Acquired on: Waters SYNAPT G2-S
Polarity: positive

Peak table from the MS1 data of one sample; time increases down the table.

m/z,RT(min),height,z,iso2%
328.321,6.11,1.0e4,-,-
366.373,6.11,7.3e3,-,-
268.263,6.11,6.8e3,-,-
135.117,6.11,6.7e3,-,-
719.455,6.11,6.4e3,-,-
175.148,6.11,5.9e3,-,-
109.101,6.11,3.8e3,-,-
367.334,6.11,3.8e3,-,-
455.339,6.11,3.4e3,-,-
159.117,6.11,3.3e3,-,-
123.117,6.11,3.2e3,-,-
121.101,6.11,3.2e3,-,-
280.263,6.11,3.1e3,-,-
614.408,6.11,3.0e3,-,-
312.167,6.11,3.0e3,-,-
133.101,6.11,2.9e3,-,-
355.284,6.11,2.8e3,-,-
409.381,6.11,2.8e3,-,-
226.216,6.11,2.7e3,-,-
263.237,6.11,2.5e3,-,-
766.533,6.16,1.1e4,-,-
95.086,6.16,4.1e3,-,-
409.181,6.16,2.2e3,-,-
727.449,6.21,3.0e3,-,-
371.054,6.21,2.8e3,-,-
1184.845,6.21,2.2e3,-,-
199.181,6.21,2.1e3,-,-
125.000,6.26,4.0e3,-,-
86.097,6.26,3.7e3,-,-
104.107,6.26,3.6e3,-,-
786.522,6.26,3.5e3,-,-
705.938,6.26,2.2e3,-,-
670.450,6.39,5.9e3,-,-
494.566,6.39,4.6e3,-,-
808.519,6.39,4.1e3,-,-
708.487,6.39,3.2e3,-,-
195.149,6.39,2.2e3,-,-
749.037,6.39,1.8e3,-,-
609.881,6.44,3.2e3,-,-
604.355,6.44,2.4e3,-,-
